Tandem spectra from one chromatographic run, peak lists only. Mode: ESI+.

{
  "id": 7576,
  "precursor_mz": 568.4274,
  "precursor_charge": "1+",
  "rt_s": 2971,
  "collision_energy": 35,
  "peaks": {"185.214": 4,"197.252": 4,"209.216": 5,"239.237": 4,"324.202": 4,"338.256": 33,"339.231": 42,"429.451": 6,"430.324": 5,"431.383": 12,"459.242": 4,"476.209": 29,"477.287": 100,"551.476": 6}
}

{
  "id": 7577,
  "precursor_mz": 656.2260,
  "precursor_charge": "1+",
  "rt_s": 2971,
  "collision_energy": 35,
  "peaks": {"191.176": 3,"207.076": 14,"223.157": 22,"267.035": 11,"281.155": 5,"297.032": 6,"341.056": 2,"355.125": 59,"370.987": 100,"388.741": 3,"429.013": 9,"444.990": 43,"592.568": 21,"637.438": 6}
}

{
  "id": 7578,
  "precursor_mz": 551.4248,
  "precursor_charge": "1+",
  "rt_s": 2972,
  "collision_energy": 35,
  "peaks": {"171.148": 9,"183.212": 10,"223.157": 8,"346.363": 18,"412.425": 9,"414.286": 7,"430.409": 18,"440.494": 7,"454.484": 10,"471.166": 8,"489.205": 19,"496.565": 11,"507.392": 14,"534.345": 100}
}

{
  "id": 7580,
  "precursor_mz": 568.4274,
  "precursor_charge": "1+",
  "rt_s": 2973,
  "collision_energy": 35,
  "peaks": {"187.161": 3,"209.192": 5,"237.188": 3,"265.274": 3,"338.181": 49,"339.260": 7,"415.138": 3,"429.523": 9,"430.359": 10,"458.416": 3,"476.252": 100,"477.320": 10,"549.422": 3,"550.342": 6}
}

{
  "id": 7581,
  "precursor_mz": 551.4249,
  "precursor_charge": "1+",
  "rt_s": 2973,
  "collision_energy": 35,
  "peaks": {"171.180": 12,"175.189": 17,"197.175": 13,"209.213": 11,"283.266": 11,"291.229": 13,"345.354": 24,"397.353": 17,"411.373": 24,"429.311": 33,"453.153": 13,"459.362": 17,"495.484": 23,"533.318": 100}
}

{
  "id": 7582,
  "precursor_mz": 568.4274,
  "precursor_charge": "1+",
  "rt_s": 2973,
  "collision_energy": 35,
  "peaks": {"183.178": 3,"185.193": 3,"197.251": 5,"198.208": 5,"338.211": 37,"339.303": 42,"429.356": 4,"430.383": 7,"431.298": 11,"458.254": 3,"459.276": 4,"476.270": 39,"477.316": 100,"551.484": 10}
}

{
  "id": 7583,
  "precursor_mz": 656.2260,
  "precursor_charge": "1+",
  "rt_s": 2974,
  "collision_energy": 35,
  "peaks": {"191.040": 3,"207.140": 13,"223.069": 20,"267.094": 10,"281.216": 6,"296.922": 3,"355.137": 50,"370.876": 100,"388.725": 2,"429.034": 7,"444.958": 38,"592.475": 14,"593.239": 2,"637.391": 4}
}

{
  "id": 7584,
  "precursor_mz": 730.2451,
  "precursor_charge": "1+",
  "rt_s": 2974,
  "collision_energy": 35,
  "peaks": {"223.139": 7,"267.017": 17,"281.129": 19,"296.990": 8,"341.161": 29,"355.048": 39,"371.080": 34,"429.026": 100,"444.944": 65,"518.902": 7,"589.583": 10,"666.211": 16,"666.899": 11,"684.003": 9}
}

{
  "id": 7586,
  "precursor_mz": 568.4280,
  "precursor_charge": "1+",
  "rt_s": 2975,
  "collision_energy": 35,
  "peaks": {"185.145": 4,"197.219": 5,"209.177": 4,"211.270": 3,"338.309": 42,"339.306": 7,"415.166": 4,"429.501": 7,"430.367": 10,"458.382": 4,"476.268": 100,"477.305": 15,"549.327": 4,"550.354": 6}
}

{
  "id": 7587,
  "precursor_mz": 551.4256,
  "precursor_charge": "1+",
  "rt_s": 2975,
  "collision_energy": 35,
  "peaks": {"175.167": 22,"209.249": 17,"239.276": 14,"265.288": 16,"283.214": 12,"333.230": 13,"345.263": 19,"359.388": 18,"411.442": 25,"429.372": 36,"451.301": 13,"459.476": 18,"495.506": 30,"533.540": 100}
}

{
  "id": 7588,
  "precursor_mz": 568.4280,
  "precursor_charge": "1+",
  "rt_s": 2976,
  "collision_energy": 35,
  "peaks": {"183.184": 4,"185.175": 4,"197.234": 7,"266.314": 4,"277.198": 4,"338.319": 35,"339.365": 39,"429.407": 6,"430.325": 10,"431.444": 11,"459.373": 4,"476.499": 44,"477.304": 100,"551.466": 9}
}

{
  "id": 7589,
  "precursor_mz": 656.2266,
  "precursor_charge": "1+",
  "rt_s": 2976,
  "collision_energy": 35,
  "peaks": {"191.092": 2,"207.120": 14,"223.033": 21,"267.023": 10,"281.101": 6,"296.925": 5,"341.155": 3,"355.102": 52,"370.997": 100,"429.008": 7,"444.946": 40,"592.592": 18,"637.363": 6,"638.617": 2}
}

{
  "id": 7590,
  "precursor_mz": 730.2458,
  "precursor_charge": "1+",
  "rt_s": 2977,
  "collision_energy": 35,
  "peaks": {"223.135": 10,"267.025": 16,"281.106": 12,"296.952": 13,"341.095": 26,"355.176": 28,"370.998": 48,"428.912": 100,"444.876": 85,"504.651": 6,"518.709": 9,"589.317": 13,"666.439": 30,"684.125": 9}
}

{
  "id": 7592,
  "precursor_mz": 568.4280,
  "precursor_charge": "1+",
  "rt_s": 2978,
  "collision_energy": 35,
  "peaks": {"187.169": 3,"209.174": 3,"211.242": 3,"283.258": 3,"337.681": 4,"338.302": 40,"339.233": 8,"429.334": 6,"430.286": 11,"431.313": 4,"458.327": 5,"476.243": 100,"477.236": 14,"550.287": 6}
}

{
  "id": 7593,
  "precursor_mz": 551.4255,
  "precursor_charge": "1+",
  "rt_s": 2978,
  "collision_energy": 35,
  "peaks": {"209.255": 16,"223.179": 18,"265.306": 13,"331.338": 16,"333.252": 13,"345.277": 14,"349.370": 16,"359.383": 13,"397.340": 14,"411.351": 20,"429.297": 30,"459.460": 15,"495.538": 24,"533.451": 100}
}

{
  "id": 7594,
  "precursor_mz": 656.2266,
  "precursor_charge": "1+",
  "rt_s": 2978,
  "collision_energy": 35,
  "peaks": {"207.043": 11,"223.180": 24,"267.043": 10,"281.075": 6,"296.899": 6,"341.181": 3,"355.051": 49,"370.949": 100,"429.023": 11,"444.886": 44,"592.114": 9,"592.752": 12,"637.419": 3,"638.249": 3}
}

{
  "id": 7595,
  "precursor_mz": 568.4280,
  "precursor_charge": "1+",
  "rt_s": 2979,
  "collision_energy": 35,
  "peaks": {"185.196": 4,"197.176": 6,"320.320": 4,"324.307": 4,"338.277": 37,"339.254": 41,"429.422": 4,"430.382": 10,"431.370": 12,"459.439": 7,"476.455": 54,"477.299": 100,"550.785": 4,"551.449": 9}
}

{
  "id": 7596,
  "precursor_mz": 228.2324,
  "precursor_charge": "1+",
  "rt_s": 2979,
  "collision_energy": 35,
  "peaks": {"69.053": 5,"71.095": 9,"81.037": 4,"83.108": 5,"85.088": 6,"88.096": 95,"95.112": 4,"100.025": 6,"102.095": 100,"116.138": 43,"130.120": 17,"144.174": 10,"186.231": 7,"193.229": 4}
}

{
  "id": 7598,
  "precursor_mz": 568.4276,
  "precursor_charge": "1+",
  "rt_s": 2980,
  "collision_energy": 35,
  "peaks": {"185.197": 5,"197.172": 5,"198.207": 3,"209.164": 6,"277.284": 3,"338.262": 50,"339.340": 10,"429.415": 6,"430.386": 12,"458.496": 3,"475.679": 11,"476.296": 100,"477.390": 18,"550.370": 6}
}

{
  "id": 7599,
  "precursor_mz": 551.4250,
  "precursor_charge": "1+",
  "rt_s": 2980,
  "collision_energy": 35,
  "peaks": {"209.248": 14,"223.153": 13,"275.252": 13,"277.326": 13,"321.249": 12,"345.273": 14,"359.412": 15,"397.275": 20,"399.393": 12,"411.294": 24,"429.344": 40,"459.407": 16,"495.315": 37,"533.563": 100}
}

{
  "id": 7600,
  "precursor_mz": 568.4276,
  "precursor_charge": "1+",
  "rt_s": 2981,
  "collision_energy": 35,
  "peaks": {"197.216": 5,"211.121": 5,"225.242": 4,"237.261": 4,"338.192": 42,"339.288": 41,"363.161": 4,"416.438": 4,"430.399": 14,"431.350": 13,"459.392": 7,"476.417": 54,"477.327": 100,"551.295": 15}
}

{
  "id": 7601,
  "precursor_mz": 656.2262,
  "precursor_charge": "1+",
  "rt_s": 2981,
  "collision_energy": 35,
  "peaks": {"191.035": 3,"207.073": 13,"223.133": 23,"267.136": 11,"281.174": 5,"296.982": 6,"355.038": 57,"371.031": 100,"388.821": 3,"429.163": 8,"444.928": 42,"592.610": 18,"610.193": 4,"637.418": 6}
}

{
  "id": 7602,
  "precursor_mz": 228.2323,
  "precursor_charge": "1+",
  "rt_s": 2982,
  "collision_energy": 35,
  "peaks": {"69.079": 4,"71.019": 9,"83.063": 4,"97.106": 8,"102.142": 100,"107.041": 5,"116.133": 47,"121.036": 5,"144.182": 17,"158.176": 14,"172.204": 13,"186.234": 7,"193.049": 5,"211.251": 4}
}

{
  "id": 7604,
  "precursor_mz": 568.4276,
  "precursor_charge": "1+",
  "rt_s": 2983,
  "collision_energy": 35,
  "peaks": {"175.086": 3,"197.225": 6,"223.237": 3,"337.247": 3,"338.270": 48,"339.287": 8,"429.430": 7,"430.301": 9,"431.362": 4,"458.350": 3,"476.231": 100,"477.274": 17,"549.582": 3,"550.450": 6}
}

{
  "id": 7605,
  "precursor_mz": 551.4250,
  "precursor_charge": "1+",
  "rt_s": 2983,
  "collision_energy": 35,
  "peaks": {"223.145": 12,"265.261": 11,"275.248": 11,"283.210": 14,"331.231": 13,"345.346": 12,"359.150": 14,"397.467": 16,"411.292": 23,"415.316": 12,"429.433": 24,"459.470": 12,"495.549": 27,"533.336": 100}
}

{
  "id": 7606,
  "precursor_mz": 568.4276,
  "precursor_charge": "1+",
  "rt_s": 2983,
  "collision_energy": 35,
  "peaks": {"185.209": 5,"187.207": 5,"197.247": 8,"198.193": 5,"199.240": 5,"209.187": 6,"324.352": 6,"338.304": 40,"339.249": 46,"430.366": 11,"431.280": 11,"476.391": 63,"477.284": 100,"551.435": 13}
}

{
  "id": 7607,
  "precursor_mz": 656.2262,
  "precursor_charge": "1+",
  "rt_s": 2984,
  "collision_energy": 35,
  "peaks": {"207.084": 12,"223.117": 23,"267.078": 11,"281.223": 7,"296.966": 5,"355.077": 48,"371.045": 100,"388.686": 2,"429.016": 9,"444.991": 38,"591.967": 2,"592.607": 21,"637.377": 6,"638.389": 2}
}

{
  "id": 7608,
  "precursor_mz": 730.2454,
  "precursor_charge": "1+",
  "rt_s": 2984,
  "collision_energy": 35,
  "peaks": {"223.179": 8,"267.047": 14,"281.088": 18,"296.991": 14,"341.150": 34,"355.066": 39,"371.112": 41,"429.005": 100,"444.950": 83,"519.020": 6,"650.233": 6,"665.865": 8,"666.710": 14,"711.674": 7}
}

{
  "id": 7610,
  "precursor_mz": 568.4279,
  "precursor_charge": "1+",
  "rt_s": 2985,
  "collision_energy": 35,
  "peaks": {"197.190": 5,"209.225": 6,"211.262": 3,"338.186": 55,"339.291": 7,"415.386": 3,"429.462": 8,"430.374": 8,"458.353": 6,"475.673": 11,"476.287": 100,"477.283": 13,"549.218": 5,"550.334": 8}
}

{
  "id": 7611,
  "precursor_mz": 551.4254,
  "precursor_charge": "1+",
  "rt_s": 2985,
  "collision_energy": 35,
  "peaks": {"171.131": 12,"175.106": 14,"209.205": 13,"223.116": 11,"283.210": 18,"345.361": 24,"357.389": 11,"397.304": 16,"411.315": 21,"429.422": 23,"439.441": 12,"453.230": 14,"495.397": 21,"533.423": 100}
}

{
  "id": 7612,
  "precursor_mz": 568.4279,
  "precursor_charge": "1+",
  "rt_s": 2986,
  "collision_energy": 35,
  "peaks": {"185.134": 3,"187.149": 4,"209.252": 5,"259.036": 3,"338.268": 32,"339.302": 41,"416.334": 3,"429.173": 3,"430.410": 11,"431.306": 12,"458.228": 4,"476.379": 60,"477.398": 100,"551.388": 11}
}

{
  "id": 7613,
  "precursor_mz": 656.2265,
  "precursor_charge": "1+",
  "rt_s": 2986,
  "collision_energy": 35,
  "peaks": {"191.099": 3,"207.168": 12,"223.024": 26,"267.137": 14,"281.177": 6,"296.975": 7,"355.149": 58,"370.925": 100,"429.109": 6,"444.973": 47,"592.448": 6,"593.061": 11,"610.322": 4,"637.346": 9}
}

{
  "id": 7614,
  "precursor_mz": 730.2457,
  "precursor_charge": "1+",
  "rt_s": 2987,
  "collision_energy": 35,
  "peaks": {"223.152": 8,"267.074": 9,"281.113": 21,"297.120": 10,"341.052": 23,"355.164": 28,"370.946": 41,"429.039": 100,"444.870": 62,"504.473": 6,"518.673": 8,"589.467": 6,"666.260": 24,"711.312": 5}
}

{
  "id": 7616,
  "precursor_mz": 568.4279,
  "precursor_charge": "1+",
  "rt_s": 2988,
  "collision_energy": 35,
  "peaks": {"185.136": 3,"197.070": 4,"209.247": 5,"239.180": 3,"323.306": 4,"338.193": 47,"339.260": 8,"429.405": 5,"430.354": 9,"458.343": 3,"476.213": 100,"477.241": 14,"549.460": 4,"550.397": 5}
}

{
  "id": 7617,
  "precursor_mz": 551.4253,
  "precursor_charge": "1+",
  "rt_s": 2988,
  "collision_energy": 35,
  "peaks": {"175.190": 11,"223.142": 15,"265.167": 16,"283.204": 12,"345.267": 19,"359.260": 16,"397.367": 13,"411.322": 17,"413.435": 15,"429.218": 38,"439.393": 11,"459.358": 14,"495.508": 25,"533.348": 100}
}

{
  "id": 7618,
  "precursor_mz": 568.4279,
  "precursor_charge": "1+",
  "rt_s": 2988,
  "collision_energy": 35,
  "peaks": {"185.095": 6,"197.253": 5,"198.146": 4,"209.239": 5,"212.152": 5,"225.183": 4,"338.237": 36,"339.280": 44,"430.223": 13,"431.339": 11,"459.302": 4,"476.305": 43,"477.297": 100,"551.488": 10}
}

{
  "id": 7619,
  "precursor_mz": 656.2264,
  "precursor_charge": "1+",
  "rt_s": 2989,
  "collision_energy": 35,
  "peaks": {"191.066": 4,"207.139": 13,"223.147": 25,"267.084": 10,"281.138": 7,"296.924": 8,"355.198": 61,"370.960": 100,"429.009": 9,"444.977": 40,"574.453": 3,"592.512": 22,"610.132": 3,"637.454": 4}
}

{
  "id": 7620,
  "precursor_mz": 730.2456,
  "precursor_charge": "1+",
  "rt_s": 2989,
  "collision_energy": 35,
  "peaks": {"207.195": 6,"223.117": 11,"267.031": 11,"281.137": 25,"296.971": 17,"341.129": 28,"355.038": 38,"371.003": 53,"429.029": 100,"444.905": 71,"518.856": 8,"589.287": 7,"666.096": 11,"666.738": 10}
}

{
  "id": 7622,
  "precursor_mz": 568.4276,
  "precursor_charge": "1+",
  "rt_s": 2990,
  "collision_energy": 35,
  "peaks": {"187.171": 2,"197.254": 4,"209.153": 4,"277.327": 3,"323.357": 3,"338.224": 51,"339.321": 8,"429.427": 8,"430.322": 12,"431.425": 3,"458.302": 3,"476.264": 100,"477.313": 16,"550.357": 5}
}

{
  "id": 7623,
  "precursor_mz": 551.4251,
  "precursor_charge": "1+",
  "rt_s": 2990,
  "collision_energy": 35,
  "peaks": {"175.126": 16,"209.163": 15,"223.157": 17,"317.332": 12,"321.290": 13,"345.343": 21,"359.271": 20,"397.398": 17,"411.403": 23,"429.361": 48,"459.436": 18,"467.358": 14,"495.599": 38,"533.393": 100}
}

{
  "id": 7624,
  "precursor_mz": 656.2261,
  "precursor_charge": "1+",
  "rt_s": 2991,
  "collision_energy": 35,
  "peaks": {"207.080": 11,"223.098": 21,"267.103": 12,"281.135": 6,"296.867": 4,"341.120": 3,"355.026": 59,"370.952": 100,"428.918": 8,"444.859": 44,"591.780": 4,"592.758": 18,"610.332": 3,"637.355": 7}
}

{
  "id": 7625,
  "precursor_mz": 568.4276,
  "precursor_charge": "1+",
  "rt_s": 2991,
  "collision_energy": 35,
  "peaks": {"173.201": 3,"185.153": 3,"193.205": 3,"197.232": 4,"209.204": 3,"324.284": 3,"338.192": 27,"339.236": 36,"430.208": 11,"431.306": 10,"459.447": 4,"476.223": 26,"477.284": 100,"551.251": 10}
}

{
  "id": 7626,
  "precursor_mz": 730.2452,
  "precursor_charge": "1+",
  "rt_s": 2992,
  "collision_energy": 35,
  "peaks": {"223.075": 11,"267.092": 16,"281.092": 14,"297.058": 11,"341.132": 31,"355.110": 25,"371.068": 28,"429.014": 100,"444.937": 88,"504.237": 7,"589.422": 7,"648.330": 6,"666.490": 24,"684.294": 6}
}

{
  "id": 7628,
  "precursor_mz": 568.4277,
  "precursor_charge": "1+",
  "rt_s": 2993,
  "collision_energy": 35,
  "peaks": {"185.237": 3,"187.207": 4,"197.229": 5,"209.228": 5,"277.314": 3,"323.226": 3,"338.160": 47,"339.339": 8,"430.386": 8,"458.342": 5,"476.245": 100,"477.344": 16,"549.391": 4,"550.445": 6}
}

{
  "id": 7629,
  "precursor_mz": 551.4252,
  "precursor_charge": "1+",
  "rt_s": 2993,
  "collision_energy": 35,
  "peaks": {"175.139": 18,"263.319": 16,"265.263": 16,"283.332": 21,"345.385": 27,"359.343": 17,"397.233": 16,"411.364": 30,"413.349": 15,"429.382": 40,"459.355": 21,"477.377": 16,"495.457": 31,"533.353": 100}
}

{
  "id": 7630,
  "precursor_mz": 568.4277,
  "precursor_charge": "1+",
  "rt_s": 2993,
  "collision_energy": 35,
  "peaks": {"197.172": 4,"198.202": 5,"209.214": 5,"323.289": 4,"324.357": 4,"338.229": 31,"339.252": 37,"416.477": 4,"430.463": 9,"431.371": 8,"459.415": 5,"476.240": 33,"477.328": 100,"551.353": 12}
}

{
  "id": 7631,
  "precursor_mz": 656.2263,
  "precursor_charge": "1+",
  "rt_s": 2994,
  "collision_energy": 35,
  "peaks": {"191.044": 4,"207.125": 12,"223.019": 20,"267.042": 12,"281.111": 5,"297.017": 5,"355.129": 59,"370.930": 100,"429.044": 8,"444.476": 7,"445.115": 35,"592.301": 10,"592.930": 7,"637.463": 5}
}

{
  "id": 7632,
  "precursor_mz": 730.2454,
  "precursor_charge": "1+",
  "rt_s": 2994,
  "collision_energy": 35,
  "peaks": {"223.161": 11,"267.100": 14,"281.169": 15,"297.098": 18,"341.071": 26,"355.069": 39,"371.021": 48,"429.026": 100,"444.984": 71,"503.404": 10,"504.340": 18,"518.944": 10,"648.443": 10,"666.441": 21}
}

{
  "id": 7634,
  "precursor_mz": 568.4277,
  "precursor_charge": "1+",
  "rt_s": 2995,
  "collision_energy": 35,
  "peaks": {"175.175": 3,"187.217": 3,"197.175": 4,"211.267": 3,"221.228": 3,"225.195": 3,"338.185": 49,"339.234": 8,"430.291": 9,"458.401": 4,"476.251": 100,"477.355": 13,"549.774": 5,"550.484": 6}
}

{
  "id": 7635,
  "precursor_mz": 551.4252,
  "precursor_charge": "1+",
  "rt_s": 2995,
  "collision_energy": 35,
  "peaks": {"223.278": 14,"265.332": 19,"283.181": 14,"331.372": 15,"345.395": 28,"359.364": 17,"398.342": 14,"411.260": 25,"429.366": 37,"451.547": 14,"459.401": 19,"495.320": 38,"532.778": 16,"533.562": 100}
}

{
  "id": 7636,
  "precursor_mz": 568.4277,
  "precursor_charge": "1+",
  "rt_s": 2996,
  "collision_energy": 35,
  "peaks": {"197.127": 3,"209.149": 5,"277.263": 4,"324.318": 3,"338.219": 31,"339.225": 40,"416.281": 3,"429.327": 3,"430.421": 10,"431.271": 8,"459.211": 5,"476.239": 30,"477.320": 100,"551.344": 11}
}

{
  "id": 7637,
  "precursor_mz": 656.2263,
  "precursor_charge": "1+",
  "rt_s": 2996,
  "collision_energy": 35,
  "peaks": {"207.111": 12,"223.132": 25,"267.042": 11,"281.059": 7,"297.048": 5,"355.073": 56,"371.062": 100,"429.186": 9,"444.861": 41,"592.065": 4,"592.721": 14,"610.339": 3,"637.427": 7,"638.807": 3}
}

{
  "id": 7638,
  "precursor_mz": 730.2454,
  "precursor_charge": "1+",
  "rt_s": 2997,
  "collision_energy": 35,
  "peaks": {"267.097": 17,"281.065": 16,"297.082": 15,"311.355": 8,"341.070": 24,"355.153": 23,"370.968": 48,"429.079": 100,"444.832": 73,"503.298": 12,"504.406": 18,"518.804": 12,"665.890": 8,"666.672": 21}
}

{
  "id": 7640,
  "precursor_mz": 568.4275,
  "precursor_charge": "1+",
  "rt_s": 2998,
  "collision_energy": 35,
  "peaks": {"171.086": 3,"197.204": 4,"209.251": 4,"211.269": 4,"223.272": 3,"338.182": 43,"339.263": 8,"415.279": 3,"430.327": 9,"458.368": 5,"476.241": 100,"477.329": 13,"549.341": 4,"550.277": 4}
}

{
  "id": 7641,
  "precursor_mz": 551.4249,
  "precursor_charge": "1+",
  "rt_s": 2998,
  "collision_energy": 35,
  "peaks": {"223.243": 14,"253.210": 12,"263.303": 14,"333.349": 15,"345.331": 22,"359.429": 14,"397.378": 13,"399.266": 14,"411.433": 25,"429.361": 32,"451.310": 15,"494.869": 13,"495.587": 24,"533.440": 100}
}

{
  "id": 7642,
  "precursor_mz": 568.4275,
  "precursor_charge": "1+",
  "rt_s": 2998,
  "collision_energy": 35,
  "peaks": {"197.250": 4,"198.176": 5,"199.212": 4,"211.235": 4,"338.190": 37,"339.192": 44,"416.447": 4,"429.676": 5,"431.306": 12,"458.463": 4,"459.440": 5,"476.407": 52,"477.308": 100,"551.449": 11}
}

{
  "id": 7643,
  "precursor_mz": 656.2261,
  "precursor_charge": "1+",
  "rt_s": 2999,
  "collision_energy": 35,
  "peaks": {"190.982": 3,"207.150": 12,"223.062": 21,"267.024": 11,"281.194": 7,"296.958": 6,"355.092": 60,"370.941": 100,"429.055": 7,"444.927": 42,"592.090": 8,"592.913": 12,"637.247": 5,"638.117": 3}
}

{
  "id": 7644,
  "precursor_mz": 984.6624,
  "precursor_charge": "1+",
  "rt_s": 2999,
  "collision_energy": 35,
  "peaks": {"363.396": 14,"364.368": 14,"569.836": 18,"595.642": 16,"613.398": 74,"615.264": 39,"625.399": 38,"643.559": 100,"680.903": 10,"681.660": 31,"731.329": 11,"823.583": 11,"876.502": 12,"913.672": 17}
}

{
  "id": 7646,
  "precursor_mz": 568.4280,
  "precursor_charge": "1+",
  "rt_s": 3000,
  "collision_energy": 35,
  "peaks": {"197.205": 5,"209.202": 4,"259.082": 3,"275.300": 3,"277.240": 3,"338.214": 43,"339.321": 6,"429.368": 6,"430.347": 9,"458.158": 4,"476.232": 100,"477.219": 12,"549.490": 3,"550.368": 5}
}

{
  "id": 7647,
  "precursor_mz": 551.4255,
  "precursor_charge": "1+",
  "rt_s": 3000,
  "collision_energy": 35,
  "peaks": {"175.151": 16,"265.270": 17,"283.236": 14,"345.269": 35,"357.358": 15,"359.113": 18,"411.405": 22,"428.901": 14,"429.528": 23,"457.463": 14,"459.277": 15,"477.388": 16,"495.399": 32,"533.400": 100}
}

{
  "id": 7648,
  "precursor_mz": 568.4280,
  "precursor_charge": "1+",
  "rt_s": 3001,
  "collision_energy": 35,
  "peaks": {"183.170": 3,"195.208": 4,"197.229": 5,"277.310": 3,"323.263": 3,"324.316": 3,"338.340": 37,"339.300": 38,"430.442": 10,"431.337": 13,"459.385": 5,"476.516": 50,"477.363": 100,"551.475": 12}
}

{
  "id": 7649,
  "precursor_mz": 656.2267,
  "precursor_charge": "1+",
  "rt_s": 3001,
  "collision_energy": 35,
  "peaks": {"207.163": 11,"223.177": 23,"267.015": 10,"281.131": 5,"297.026": 8,"341.160": 4,"355.109": 52,"371.015": 100,"429.061": 8,"444.465": 7,"445.106": 32,"592.422": 16,"593.061": 7,"638.661": 4}
}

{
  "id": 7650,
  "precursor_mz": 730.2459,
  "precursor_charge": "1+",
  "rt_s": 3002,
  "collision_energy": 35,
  "peaks": {"223.134": 8,"267.188": 14,"281.095": 12,"297.031": 13,"341.100": 27,"355.126": 32,"370.970": 36,"429.083": 100,"444.910": 72,"503.316": 8,"504.441": 18,"666.125": 18,"666.835": 11,"685.041": 13}
}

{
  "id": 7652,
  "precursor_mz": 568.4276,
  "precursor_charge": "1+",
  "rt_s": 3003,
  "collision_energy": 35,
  "peaks": {"173.123": 3,"183.157": 3,"197.189": 4,"209.268": 3,"223.161": 3,"323.192": 3,"337.655": 6,"338.316": 40,"339.330": 7,"430.329": 7,"476.263": 100,"477.328": 12,"549.521": 4,"550.416": 5}
}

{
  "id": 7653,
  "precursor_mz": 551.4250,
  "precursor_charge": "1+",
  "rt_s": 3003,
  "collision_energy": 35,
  "peaks": {"265.309": 13,"283.051": 16,"345.306": 20,"359.433": 22,"373.358": 13,"397.264": 14,"411.329": 27,"429.420": 35,"451.382": 19,"457.474": 12,"459.412": 16,"477.374": 15,"495.299": 38,"533.435": 100}
}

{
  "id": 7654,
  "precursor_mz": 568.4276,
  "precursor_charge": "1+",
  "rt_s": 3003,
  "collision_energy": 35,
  "peaks": {"185.097": 5,"197.131": 7,"198.240": 4,"209.242": 5,"239.227": 5,"338.372": 38,"339.276": 35,"429.147": 5,"430.341": 14,"431.361": 10,"459.437": 5,"476.428": 60,"477.387": 100,"551.381": 11}
}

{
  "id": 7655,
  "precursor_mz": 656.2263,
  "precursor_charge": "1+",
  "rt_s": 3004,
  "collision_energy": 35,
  "peaks": {"207.104": 11,"223.147": 22,"267.094": 11,"281.205": 5,"297.067": 5,"355.050": 52,"370.965": 100,"429.052": 11,"444.341": 8,"444.967": 37,"592.187": 12,"592.882": 13,"610.358": 4,"637.407": 7}
}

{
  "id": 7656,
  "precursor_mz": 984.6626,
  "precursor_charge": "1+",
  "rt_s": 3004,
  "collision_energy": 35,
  "peaks": {"309.334": 25,"479.408": 16,"596.689": 18,"615.276": 52,"625.496": 38,"643.530": 100,"681.305": 16,"707.325": 19,"711.436": 16,"831.333": 15,"854.492": 16,"902.821": 17,"921.165": 17,"966.478": 18}
}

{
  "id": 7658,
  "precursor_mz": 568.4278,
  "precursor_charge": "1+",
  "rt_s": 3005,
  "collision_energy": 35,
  "peaks": {"173.143": 3,"197.245": 5,"209.177": 3,"221.225": 2,"239.220": 3,"338.218": 41,"339.295": 6,"429.455": 5,"430.307": 9,"458.347": 4,"476.212": 100,"477.334": 14,"549.454": 5,"550.446": 4}
}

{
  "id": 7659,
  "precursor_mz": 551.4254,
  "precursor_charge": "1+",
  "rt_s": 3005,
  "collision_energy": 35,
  "peaks": {"175.166": 14,"211.255": 11,"283.253": 13,"317.285": 11,"345.338": 20,"397.328": 15,"399.359": 14,"411.428": 23,"413.330": 13,"415.328": 11,"429.316": 32,"459.388": 18,"495.488": 37,"533.442": 100}
}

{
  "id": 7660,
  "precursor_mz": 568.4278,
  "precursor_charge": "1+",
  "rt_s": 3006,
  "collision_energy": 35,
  "peaks": {"185.186": 5,"197.212": 8,"198.169": 4,"209.256": 5,"338.206": 37,"339.236": 41,"416.503": 4,"429.262": 4,"430.293": 11,"431.353": 16,"459.314": 7,"476.423": 45,"477.306": 100,"551.426": 11}
}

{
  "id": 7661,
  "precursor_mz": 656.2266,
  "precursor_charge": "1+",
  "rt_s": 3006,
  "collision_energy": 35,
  "peaks": {"207.132": 14,"223.074": 22,"267.161": 12,"281.129": 4,"297.013": 6,"355.091": 60,"370.443": 11,"371.062": 100,"429.092": 7,"444.868": 42,"592.398": 25,"637.399": 9,"638.470": 4,"639.372": 3}
}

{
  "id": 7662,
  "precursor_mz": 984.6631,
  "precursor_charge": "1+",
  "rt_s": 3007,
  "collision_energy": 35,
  "peaks": {"545.509": 12,"570.600": 17,"595.752": 13,"613.426": 35,"614.578": 40,"615.538": 25,"617.546": 15,"625.582": 30,"643.428": 100,"681.515": 19,"757.019": 14,"787.634": 13,"847.527": 22,"926.571": 23}
}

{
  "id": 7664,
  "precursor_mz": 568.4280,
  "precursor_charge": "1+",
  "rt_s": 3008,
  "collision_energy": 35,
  "peaks": {"197.182": 5,"209.247": 7,"237.222": 5,"323.339": 4,"337.714": 14,"338.343": 40,"339.278": 11,"415.413": 4,"429.231": 8,"430.335": 16,"458.131": 7,"476.309": 100,"477.261": 18,"550.393": 5}
}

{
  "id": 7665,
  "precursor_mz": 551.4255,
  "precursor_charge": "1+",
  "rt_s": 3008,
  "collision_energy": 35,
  "peaks": {"175.194": 17,"209.173": 13,"267.301": 13,"333.387": 16,"345.257": 23,"359.231": 14,"397.302": 15,"411.433": 25,"429.482": 36,"459.356": 20,"471.424": 14,"495.538": 30,"532.688": 14,"533.397": 100}
}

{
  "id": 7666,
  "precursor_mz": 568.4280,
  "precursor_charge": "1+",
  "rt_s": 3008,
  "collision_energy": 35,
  "peaks": {"209.251": 4,"211.223": 4,"324.340": 4,"337.088": 4,"338.339": 49,"339.378": 42,"416.189": 4,"429.482": 4,"430.328": 7,"431.333": 14,"459.379": 5,"476.457": 51,"477.281": 100,"551.471": 10}
}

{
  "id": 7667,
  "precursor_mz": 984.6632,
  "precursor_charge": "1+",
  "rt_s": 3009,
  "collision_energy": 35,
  "peaks": {"363.398": 8,"461.553": 8,"471.427": 10,"519.404": 7,"533.196": 7,"613.535": 12,"614.990": 9,"625.230": 13,"643.532": 100,"681.488": 11,"685.372": 8,"691.340": 7,"926.514": 8,"952.518": 13}
}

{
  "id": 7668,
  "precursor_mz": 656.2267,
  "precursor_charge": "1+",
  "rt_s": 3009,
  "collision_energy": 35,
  "peaks": {"191.096": 3,"207.164": 12,"223.193": 22,"267.117": 11,"281.107": 6,"296.939": 5,"355.119": 49,"370.959": 100,"388.668": 3,"428.984": 7,"444.911": 36,"592.556": 16,"637.379": 5,"638.358": 3}
}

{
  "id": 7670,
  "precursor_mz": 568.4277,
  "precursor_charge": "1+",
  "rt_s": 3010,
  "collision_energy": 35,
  "peaks": {"185.223": 3,"187.230": 3,"197.206": 4,"209.245": 5,"323.215": 3,"338.201": 44,"339.245": 5,"429.455": 6,"430.358": 7,"458.430": 4,"476.290": 100,"477.246": 9,"549.355": 5,"550.412": 6}
}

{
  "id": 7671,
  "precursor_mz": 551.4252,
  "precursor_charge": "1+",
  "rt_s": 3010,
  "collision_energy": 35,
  "peaks": {"175.219": 15,"209.255": 15,"223.182": 17,"265.304": 16,"345.332": 21,"349.431": 18,"359.283": 25,"397.367": 15,"411.390": 26,"429.422": 36,"459.434": 15,"495.248": 43,"532.837": 19,"533.472": 100}
}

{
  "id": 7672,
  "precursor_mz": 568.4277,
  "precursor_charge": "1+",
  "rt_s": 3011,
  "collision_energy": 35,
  "peaks": {"187.198": 6,"197.183": 6,"209.244": 5,"225.172": 4,"338.249": 36,"339.326": 40,"429.332": 5,"430.310": 10,"431.349": 12,"459.241": 4,"476.414": 57,"477.291": 100,"550.642": 7,"551.403": 10}
}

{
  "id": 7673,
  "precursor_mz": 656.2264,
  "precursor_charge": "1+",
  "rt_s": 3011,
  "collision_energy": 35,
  "peaks": {"190.991": 3,"207.165": 10,"223.130": 24,"267.054": 11,"281.155": 7,"296.964": 7,"355.110": 52,"370.922": 100,"429.058": 9,"444.990": 47,"574.278": 3,"592.576": 19,"610.499": 3,"637.408": 5}
}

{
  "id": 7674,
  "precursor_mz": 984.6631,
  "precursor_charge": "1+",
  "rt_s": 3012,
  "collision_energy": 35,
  "peaks": {"337.372": 12,"361.402": 12,"433.708": 12,"455.485": 8,"545.601": 12,"613.326": 9,"614.369": 20,"615.527": 12,"643.368": 100,"659.263": 10,"660.671": 8,"681.518": 20,"705.625": 9,"948.292": 11}
}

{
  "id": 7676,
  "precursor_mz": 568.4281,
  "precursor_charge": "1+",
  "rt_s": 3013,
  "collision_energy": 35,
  "peaks": {"185.190": 3,"187.228": 4,"221.144": 3,"283.299": 3,"323.361": 3,"338.165": 46,"339.236": 8,"429.497": 7,"430.357": 8,"458.428": 4,"476.255": 100,"477.323": 18,"549.327": 4,"550.404": 8}
}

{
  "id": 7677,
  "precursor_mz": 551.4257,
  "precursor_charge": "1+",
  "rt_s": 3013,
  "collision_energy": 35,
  "peaks": {"175.208": 14,"197.109": 20,"209.254": 16,"223.217": 13,"331.340": 13,"345.370": 24,"359.404": 20,"373.353": 16,"411.302": 21,"415.209": 14,"429.354": 35,"459.517": 14,"495.508": 29,"533.561": 100}
}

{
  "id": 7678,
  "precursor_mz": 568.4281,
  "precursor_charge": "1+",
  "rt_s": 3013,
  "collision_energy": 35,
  "peaks": {"171.216": 4,"198.154": 4,"209.101": 5,"210.130": 4,"211.214": 5,"223.209": 5,"324.208": 4,"338.160": 38,"339.356": 59,"430.297": 12,"431.320": 13,"476.514": 57,"477.438": 100,"551.378": 10}
}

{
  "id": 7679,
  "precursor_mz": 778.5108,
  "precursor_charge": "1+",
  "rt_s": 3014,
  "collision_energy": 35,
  "peaks": {"251.265": 3,"359.391": 4,"361.313": 5,"363.385": 3,"377.340": 3,"425.331": 4,"443.326": 14,"461.429": 25,"479.374": 2,"535.357": 17,"553.406": 100,"679.394": 3,"697.331": 5,"715.486": 9}
}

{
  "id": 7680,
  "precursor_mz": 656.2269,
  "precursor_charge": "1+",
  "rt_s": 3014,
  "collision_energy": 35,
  "peaks": {"191.128": 4,"207.065": 12,"223.101": 28,"267.019": 7,"281.156": 5,"297.040": 4,"355.067": 64,"371.090": 100,"428.944": 11,"444.257": 3,"445.041": 45,"592.414": 24,"609.951": 3,"637.331": 5}
}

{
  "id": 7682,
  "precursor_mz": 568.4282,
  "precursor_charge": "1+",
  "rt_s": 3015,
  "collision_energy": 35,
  "peaks": {"209.192": 5,"225.247": 3,"237.120": 3,"323.224": 3,"338.170": 41,"339.301": 8,"415.400": 3,"429.424": 5,"430.332": 8,"458.310": 3,"476.280": 100,"477.339": 18,"549.360": 4,"550.395": 6}
}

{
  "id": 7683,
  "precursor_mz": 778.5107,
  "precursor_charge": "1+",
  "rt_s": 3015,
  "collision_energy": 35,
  "peaks": {"251.185": 3,"359.321": 5,"361.413": 6,"363.311": 3,"377.378": 3,"425.299": 3,"443.466": 13,"461.442": 20,"479.402": 4,"535.421": 20,"553.402": 100,"679.436": 3,"697.257": 6,"715.441": 10}
}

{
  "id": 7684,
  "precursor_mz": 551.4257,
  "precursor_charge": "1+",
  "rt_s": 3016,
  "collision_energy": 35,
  "peaks": {"209.104": 17,"211.177": 17,"223.261": 14,"265.222": 13,"283.201": 17,"307.340": 13,"345.348": 30,"359.297": 15,"411.328": 21,"429.252": 50,"459.280": 18,"495.524": 25,"532.915": 17,"533.533": 100}
}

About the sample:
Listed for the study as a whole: Physcomitrium patens, blank sample
Mass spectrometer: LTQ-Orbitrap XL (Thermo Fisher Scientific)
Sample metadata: treatment: 34S treatment; strain: Gransden; tissue: gametophore; organism: Physcomitrium patens
Project: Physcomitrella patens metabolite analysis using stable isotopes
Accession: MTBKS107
